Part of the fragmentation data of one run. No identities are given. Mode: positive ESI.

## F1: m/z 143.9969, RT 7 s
strong (>30%): 84.9599
medium (5-30%): 102.9703 122.0193 120.9809
weak (<5%): 100.1121 120.0237 56.9653

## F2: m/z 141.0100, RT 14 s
strong (>30%): 117.9906 136.0012 58.9538 100.0244
medium (5-30%): 80.9481 82.9451 118.0350 99.9799 118.9915 137.0021
weak (<5%): 82.0140 84.9599 59.9546 76.9640

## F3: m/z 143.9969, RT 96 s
strong (>30%): 84.9599
medium (5-30%): 102.9703 122.0193 79.0181 120.9809 88.0232 56.9653
weak (<5%): 120.0237 70.0129

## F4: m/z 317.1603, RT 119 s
strong (>30%): 171.0839 159.0839 147.0841 102.0912
medium (5-30%): 123.1168 298.1812
weak (<5%): 172.0877 131.9739 80.9481 230.8823 171.8011 169.0660 81.0700 153.1086 209.9614 236.9692

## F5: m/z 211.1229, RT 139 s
strong (>30%): 211.1228
weak (<5%): 135.0808

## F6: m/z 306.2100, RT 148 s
strong (>30%): 288.1957
medium (5-30%): 306.2110 178.1230 174.0914 266.0253 248.0602 266.0689 284.0352 289.1991 270.1853 152.1073 262.1429 288.1387 80.9479
weak (<5%): 244.1334 246.1485 87.0554 204.1393

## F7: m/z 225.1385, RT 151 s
strong (>30%): 225.1387
weak (<5%): 72.0810 210.1152

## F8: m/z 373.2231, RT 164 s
strong (>30%): 187.1152 199.1152
medium (5-30%): 175.1152 188.1185
weak (<5%): 81.0700 77.0057 137.1326 200.1187

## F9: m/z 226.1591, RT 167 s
strong (>30%): 226.1592
weak (<5%): 211.1355

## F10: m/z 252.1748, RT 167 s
strong (>30%): 252.1757 211.1130
weak (<5%): 212.1163 202.1228 229.1232

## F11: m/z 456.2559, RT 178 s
strong (>30%): 201.1308
medium (5-30%): 268.1306 214.1227 256.1313 189.1306 202.1345 95.0856 226.1223
weak (<5%): 200.1072 77.0058 269.1338 256.2062

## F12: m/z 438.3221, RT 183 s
strong (>30%): 225.1310 438.3269 237.1308 213.1307 338.2328 206.1542
medium (5-30%): 298.1998 189.1307 201.1305 192.1387 226.1356 207.1574 238.1358 178.1229 191.1261 190.1354 214.1346 215.1467

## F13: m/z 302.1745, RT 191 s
strong (>30%): 260.1644 246.1489 302.1726 242.1541 232.1331
medium (5-30%): 95.0856 284.1679 256.1695 214.1589 101.0710 214.1231 200.1071 200.1433 160.0759 162.0911 109.1012 228.1384 266.1540

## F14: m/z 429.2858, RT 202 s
strong (>30%): 227.1465 215.1466 203.1466
medium (5-30%): 133.0648 228.1498 77.0057 216.1500 95.0855
weak (<5%): 214.1227 109.1012 177.1639 81.0700 83.0856 204.1501 97.1012

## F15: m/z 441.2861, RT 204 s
strong (>30%): 227.1466 239.1465 215.1466
medium (5-30%): 203.1466 240.1498 228.1498 214.1227
weak (<5%): 95.0855 81.0700 109.1013 189.1638 216.1503 77.0057

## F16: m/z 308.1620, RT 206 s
strong (>30%): 308.1620 220.1699
medium (5-30%): 266.1536 290.1530 221.1732 206.1541 263.1461 262.1801 178.1228
weak (<5%): 202.1589 164.1071 192.1381 290.1884 290.1172 263.1828 207.1584 210.0914 248.1433

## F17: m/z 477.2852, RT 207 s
strong (>30%): 251.1463 239.1464 203.1466 263.1461 227.1465
medium (5-30%): 215.1466 249.1302 232.1695 204.1513 220.1698 274.1808 217.1613 229.1622 237.1299 256.1695
weak (<5%): 240.1504 252.1507 77.0058

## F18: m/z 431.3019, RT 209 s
strong (>30%): 229.1622
medium (5-30%): 217.1622 203.1466 215.1467 230.1659
weak (<5%): 227.1466 77.0057 97.1012 83.0856 109.1012 123.1168 228.1512 95.0855 91.0211

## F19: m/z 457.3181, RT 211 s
strong (>30%): 229.1623 241.1622
medium (5-30%): 217.1623 230.1669
weak (<5%): 242.1663 109.1012 91.0212 83.0856 123.1168 77.0058 253.1624 97.1012 95.0855 254.1665

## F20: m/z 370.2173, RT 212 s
strong (>30%): 370.2168
weak (<5%): 337.2760 352.1935 74.0967 341.1783 353.2167 352.2647 129.0732 143.0889 355.1937 324.1952 330.1470

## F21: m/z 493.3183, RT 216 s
strong (>30%): 253.1620 241.1621 265.1620
medium (5-30%): 229.1622 254.1657 217.1622 244.2634 256.2631 242.1655
weak (<5%): 300.2889 234.1857 224.1073 266.1670 263.1437 276.1494 218.1661 277.1332 220.1703

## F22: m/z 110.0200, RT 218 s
strong (>30%): 87.0041
medium (5-30%): 96.0093 77.9989 88.0042
weak (<5%): 86.0065 97.0095 72.9374 90.9477

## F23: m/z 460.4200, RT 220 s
strong (>30%): 244.2634 243.1781
medium (5-30%): 217.1622 244.1836 62.0604 229.1622 241.1619 245.2668 218.1657 242.1652 105.0369 231.1561
weak (<5%): 230.1662 57.0703 219.1573 245.1722 71.0858 137.1326

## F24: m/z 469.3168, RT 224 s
strong (>30%): 253.1622 241.1623 217.1624
medium (5-30%): 229.1623 254.1660
weak (<5%): 203.1797 77.0058 95.0855 242.1662 109.1013 214.2531

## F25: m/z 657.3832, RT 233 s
strong (>30%): 243.1779 119.0857
medium (5-30%): 135.0805 242.1537 244.1823
weak (<5%): 107.0856 97.1014 109.1014 95.0856 123.1167 77.0059

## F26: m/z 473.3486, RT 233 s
strong (>30%): 243.1780 231.1781
medium (5-30%): 59.0609 244.1822 232.1813 105.0370
weak (<5%): 97.1013 77.0058 69.0702 83.0857 111.1169 95.0856 123.1169 242.1536 109.1013 91.0213 57.0704 71.0858

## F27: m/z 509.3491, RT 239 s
strong (>30%): 279.1777 267.1778 255.1780 243.1779
medium (5-30%): 231.1781 280.1812 268.1819
weak (<5%): 242.1542 254.1537 256.1823 95.0856 109.1012 77.0058 123.1169 81.0701 244.1828 217.1951 205.1954

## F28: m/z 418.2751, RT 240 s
strong (>30%): 418.2743 119.0857 120.0890
medium (5-30%): 121.0923 390.2801
weak (<5%): 400.2692 135.0806 376.2653 243.1779 136.0838

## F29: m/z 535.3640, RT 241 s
strong (>30%): 267.1777 269.1935 279.1776
medium (5-30%): 257.1938 281.1943 268.1819 255.1779 293.1958 291.1772 280.1813 270.1979 292.1807 109.1013
weak (<5%): 243.1783 95.0855 89.0598 256.1829 123.1169

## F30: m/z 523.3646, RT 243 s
strong (>30%): 269.1935 255.1780
medium (5-30%): 293.1942 281.1937 267.1778 257.1938 279.1778 270.1969 291.1770 292.1805
weak (<5%): 109.1013 256.1832 231.1781 243.1781 268.1812 254.1538 123.1169 95.0856

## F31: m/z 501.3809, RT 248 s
strong (>30%): 257.1935 245.1935
medium (5-30%): 269.1934 270.1973 258.1974 246.1970
weak (<5%): 69.0702 271.1857 77.0057 109.1013 83.0856 57.0704 97.1013 105.0370 95.0855 123.1170 119.0529 111.1171

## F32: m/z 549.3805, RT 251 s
strong (>30%): 281.1933 293.1932 269.1935
medium (5-30%): 257.1936 305.1931 282.1971 245.1933 268.1694 294.1972 270.1977
weak (<5%): 291.1762 109.1013 283.2099 280.1712 279.1777 123.1167 258.1978 292.1806

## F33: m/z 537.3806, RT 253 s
strong (>30%): 281.1933 269.1935 293.1932 257.1935
medium (5-30%): 245.1935 294.1963 270.1975 282.1970 268.1696
weak (<5%): 95.0855 109.1014 123.1169 256.1699 81.0701 135.1170 97.1013 280.1692 264.1375

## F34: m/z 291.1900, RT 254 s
strong (>30%): 249.1850
medium (5-30%): 250.1888
weak (<5%): 245.1934 233.1534 160.0758 57.0704

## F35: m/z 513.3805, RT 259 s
strong (>30%): 269.1935 257.1935 245.1934
medium (5-30%): 270.1970 268.1700
weak (<5%): 109.1013 95.0856 81.0701 123.1168 97.1013 77.0058 219.2111 69.0703 83.0856 137.1330 258.1954

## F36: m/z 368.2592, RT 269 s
strong (>30%): 368.2615 350.2485
medium (5-30%): 95.0856 81.0701 326.2468 349.2357 109.1013 325.2358 74.0967 340.2635 310.2160 123.1168 327.1758 350.2109 336.1952 59.0609 322.2170 186.0916

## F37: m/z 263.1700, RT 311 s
strong (>30%): 263.1666 248.1433
medium (5-30%): 208.1121 222.1279 249.1482 235.1354 234.1277
weak (<5%): 194.0963 236.1428 233.1196 220.1116 221.1196 182.0968

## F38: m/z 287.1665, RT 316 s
strong (>30%): 287.1665 272.1432
medium (5-30%): 258.1275
weak (<5%): 273.1477 259.1346 244.1117 271.1318 245.1194 77.0058 246.1278 57.0703 257.1197 69.0703 71.0858 83.0856

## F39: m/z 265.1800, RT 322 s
strong (>30%): 265.1830 222.1280 236.1434
medium (5-30%): 208.1120 250.1588 223.1340 210.1276 209.1198 196.1118 80.9481 237.1483
weak (<5%): 194.0970 224.1432 195.1046 182.0969 251.1643

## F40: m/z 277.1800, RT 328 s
strong (>30%): 277.1826 262.1588
medium (5-30%): 248.1434 234.1277 235.1350
weak (<5%): 208.1126 263.1653 249.1494 235.1702 222.1293 221.1199 220.1137 194.0972 247.1346 236.1414 57.0705 261.1488 147.0453

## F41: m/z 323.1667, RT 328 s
strong (>30%): 323.1666
medium (5-30%): 308.1424
weak (<5%): 294.1264 80.9479 89.0596 309.1477 151.0964 295.1330 307.1324

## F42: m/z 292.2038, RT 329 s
strong (>30%): 292.2038 276.1743 262.1585 277.1777
medium (5-30%): 263.1629 222.1280 236.1432 248.1427 208.1124 250.1580 234.1277 249.1495
weak (<5%): 210.1275 209.1168 235.1332 194.0965 247.1356 264.1733

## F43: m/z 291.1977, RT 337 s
strong (>30%): 291.1984 248.1434
medium (5-30%): 276.1743 262.1589 234.1284 208.1122 222.1282
weak (<5%): 235.1359 249.1496 263.1638 221.1201 236.1440 277.1783 194.0976 233.1193 220.1131 210.1277 209.1201

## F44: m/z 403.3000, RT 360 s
strong (>30%): 403.3039
weak (<5%): 95.0856 109.1012 123.1179 121.1016 187.1492 353.3209 139.8460 129.0178 107.0858 133.1014 364.0163

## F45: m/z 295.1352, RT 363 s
strong (>30%): 295.1348
weak (<5%): 260.1963 240.8845 280.1115 259.1213

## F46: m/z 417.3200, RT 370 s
strong (>30%): 417.3196
weak (<5%): 80.9481 109.1013 135.1174 105.0702 392.2301 133.1011

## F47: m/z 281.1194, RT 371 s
strong (>30%): 281.1198
weak (<5%): 73.0288 94.8876 103.8863

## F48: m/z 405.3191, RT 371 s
strong (>30%): 405.3194
weak (<5%): 95.0859 109.1012 81.0698 149.1326 123.1166 284.2439 146.0838 229.9031

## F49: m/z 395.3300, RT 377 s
strong (>30%): 395.3349
medium (5-30%): 89.0599 95.0855 83.0855 57.0704 71.0859 109.1014 77.0059 81.0700 137.1335 69.0702 81.0644

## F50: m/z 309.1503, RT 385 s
strong (>30%): 309.1506
medium (5-30%): 294.1275
weak (<5%): 107.6121 107.3464 71.5751 97.8109 69.3011 74.7061 100.7014 68.2409 85.6283 67.4314 51.3814

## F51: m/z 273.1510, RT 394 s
strong (>30%): 273.1513
medium (5-30%): 258.1275 232.0699
weak (<5%): 76.8955

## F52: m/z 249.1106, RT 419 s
strong (>30%): 162.0428
medium (5-30%): 124.0867 207.1245
weak (<5%): 190.0975 148.0867 166.0974 80.9479 125.0707 139.0270 163.0468 123.1102 67.9142 139.1044

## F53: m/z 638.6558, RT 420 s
strong (>30%): 310.3094 309.3260
medium (5-30%): 327.3394 593.5931 311.3114
weak (<5%): 302.7997 203.8745 481.3423 244.8266 155.0587 268.7669 204.8201 73.9755 91.1124 55.8964

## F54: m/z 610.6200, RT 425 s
strong (>30%): 282.2786 310.3094 327.3356 281.2943 309.3251
medium (5-30%): 565.5743 299.3051 311.3124
weak (<5%): 212.7754 466.4500 306.8036 262.2368

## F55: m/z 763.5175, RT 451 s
strong (>30%): 101.0710 59.0609
medium (5-30%): 60.0449

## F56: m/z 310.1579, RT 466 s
strong (>30%): 310.1581
medium (5-30%): 184.8891 82.9450
weak (<5%): 258.2196 80.9483 183.7927 52.0011 57.0268

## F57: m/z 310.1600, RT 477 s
strong (>30%): 310.1581
medium (5-30%): 82.9450 184.8896
weak (<5%): 80.9481 166.9832 102.8576

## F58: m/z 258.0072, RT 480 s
strong (>30%): 80.9480 87.9771 104.0085 90.9768
medium (5-30%): 190.0201 147.0139

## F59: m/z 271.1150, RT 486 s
strong (>30%): 271.1150
medium (5-30%): 135.0028
weak (<5%): 162.9974 230.1405 64.9778 83.9191

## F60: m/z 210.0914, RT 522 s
strong (>30%): 210.0919
medium (5-30%): 84.9597 186.9066 87.0443 168.0774
weak (<5%): 205.9280 80.9479 186.9645 151.9374 151.0398 84.9199 175.0971 50.0115 52.0006

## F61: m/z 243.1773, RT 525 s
strong (>30%): 243.1777
medium (5-30%): 123.1170 95.0855 77.0059 74.9312 97.1011 83.0857 109.1014 137.1319 76.9284 91.0215 95.8684
weak (<5%): 81.0701

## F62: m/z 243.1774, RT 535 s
strong (>30%): 243.1776
medium (5-30%): 74.9312 84.9598 83.0857 95.0860 109.1014 123.1163 189.8880 238.8620 220.9058 76.9282
weak (<5%): 81.0698 226.0818 138.9535 81.0412

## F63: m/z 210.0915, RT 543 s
strong (>30%): 210.0915
medium (5-30%): 84.9597 192.1016 151.0392 186.9068 87.0440 80.9481 186.9656 168.0771 150.0662
weak (<5%): 175.0974 127.0139 184.0145

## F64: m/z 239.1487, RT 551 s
strong (>30%): 89.0599 239.1463 84.9597
medium (5-30%): 133.0859 195.1226 102.9702 114.0259 149.0600 120.9815 139.9550 218.7681
weak (<5%): 139.9804 79.0077

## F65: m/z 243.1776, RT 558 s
strong (>30%): 243.1775
medium (5-30%): 74.9314 95.0859 220.8535 238.8648 77.0059

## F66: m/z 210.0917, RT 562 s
strong (>30%): 210.0915
medium (5-30%): 84.9598 151.0393 80.9482 168.0772 192.1025 87.0441 186.9662
weak (<5%): 195.1030

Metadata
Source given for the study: environmental samples
Mass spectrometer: Q Exactive
Preparation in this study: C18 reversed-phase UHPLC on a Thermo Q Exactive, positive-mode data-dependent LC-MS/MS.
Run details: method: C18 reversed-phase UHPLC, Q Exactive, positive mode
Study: EMP 500 Metabolomics
MassIVE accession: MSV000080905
